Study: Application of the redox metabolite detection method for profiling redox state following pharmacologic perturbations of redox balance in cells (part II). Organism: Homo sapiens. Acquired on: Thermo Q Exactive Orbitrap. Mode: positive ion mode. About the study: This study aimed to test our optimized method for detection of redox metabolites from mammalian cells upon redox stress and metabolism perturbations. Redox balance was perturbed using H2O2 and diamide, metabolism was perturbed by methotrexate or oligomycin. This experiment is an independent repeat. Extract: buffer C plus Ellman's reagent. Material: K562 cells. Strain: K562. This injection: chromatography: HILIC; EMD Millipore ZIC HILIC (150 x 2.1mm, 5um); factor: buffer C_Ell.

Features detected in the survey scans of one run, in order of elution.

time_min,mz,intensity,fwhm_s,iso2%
2.95,79.010,8.1e5,11,-
2.95,79.032,7.5e5,9,-
2.95,425.137,6.9e5,24,-
2.95,79.008,5.5e5,13,-
2.99,212.993,5.1e5,15,-
2.99,174.055,4.6e5,17,-
2.99,372.065,3.8e5,13,-
3.03,120.048,7.0e5,19,-
3.03,195.123,6.2e5,56,-
3.03,83.016,4.5e5,9,-
3.06,129.075,3.7e5,9,-
3.06,217.014,3.5e5,15,-
3.06,179.103,2.4e5,15,-
3.06,330.166,2.4e5,9,-
3.10,263.096,7.5e5,13,-
3.10,215.139,2.2e5,11,-
3.13,252.109,5.0e5,11,-
3.13,721.592,4.1e5,28,-
3.13,102.128,3.8e5,45,-
3.13,170.092,3.7e5,13,-
3.13,399.027,3.5e5,13,-
3.13,185.165,3.3e5,45,-
3.13,448.363,3.1e5,51,-
3.13,692.557,3.1e5,26,-
3.13,773.622,2.9e5,24,-
3.13,84.620,2.7e5,39,-
3.13,279.101,2.6e5,87,-
3.13,228.232,2.2e5,30,-
3.13,730.536,1.9e5,34,-
3.13,240.142,1.4e5,24,-
3.13,720.552,1.2e5,24,-
3.17,146.980,8.5e5,19,-
3.17,774.633,3.9e5,51,-
3.17,812.615,3.8e5,30,-
3.17,228.195,3.5e5,51,-
3.17,233.914,3.5e5,11,-
3.17,428.275,2.9e5,45,-
3.17,400.121,2.8e5,13,-
3.17,834.599,2.6e5,32,-
3.17,321.057,2.6e5,13,-
3.17,156.065,2.6e5,28,-
3.17,811.667,2.5e5,26,-
3.17,340.267,2.4e5,26,-
3.17,235.913,2.4e5,9,-
3.17,768.586,2.1e5,19,-
3.17,103.956,2.0e5,15,-
3.17,115.123,1.9e5,45,-
3.17,140.082,1.7e5,13,-
3.17,325.143,1.6e5,24,-
3.17,239.175,1.3e5,15,-
3.17,766.571,1.3e5,19,-
3.17,179.107,1.3e5,15,-
3.17,705.524,1.0e5,19,-
3.20,210.196,5.9e5,39,-
3.20,234.077,5.4e5,50,-
3.20,135.101,5.1e5,83,-
3.20,774.598,3.6e5,49,-
3.20,814.686,3.6e5,51,-
3.20,249.184,3.5e5,87,-
3.20,279.159,2.6e5,47,-
3.20,360.362,2.3e5,34,-
3.20,285.200,2.2e5,28,-
3.20,358.233,2.2e5,34,-
3.20,184.073,2.1e5,28,-
3.20,619.162,2.0e5,38,-
3.20,560.470,1.8e5,24,-
3.20,716.557,1.7e5,24,-
3.20,87.399,1.7e5,38,-
3.20,333.334,1.5e5,24,-
3.20,136.062,1.4e5,9,-
3.20,766.535,1.2e5,13,-
3.20,87.623,1.0e5,13,-
3.20,78.173,6.8e4,11,-
3.24,339.263,1.0e6,101,-
3.24,152.047,5.4e5,70,-
3.24,816.642,2.9e5,41,-
3.24,704.523,2.4e5,24,-
3.24,251.000,2.0e5,72,-
3.24,678.505,2.0e5,30,-
3.24,314.196,1.9e5,26,-
3.24,460.269,1.8e5,21,-
3.24,149.013,1.8e5,17,-
3.24,787.664,1.7e5,45,-
3.24,719.540,1.7e5,26,-
3.24,141.066,1.5e5,15,-
3.24,141.139,1.5e5,30,-
3.24,212.212,1.5e5,21,-
3.24,480.949,1.5e5,24,-
3.24,182.165,1.3e5,26,-
3.24,112.087,1.2e5,19,-
3.24,199.169,1.1e5,17,-
3.24,143.154,1.0e5,11,-
3.24,299.100,9.4e4,9,-
3.24,730.571,8.7e4,15,-
3.24,100.076,8.2e4,19,-
3.28,338.341,7.1e5,68,-
3.28,113.107,6.9e5,49,-
3.28,113.071,5.8e5,11,-
3.28,482.905,5.1e5,17,-
3.28,277.199,4.0e5,70,-
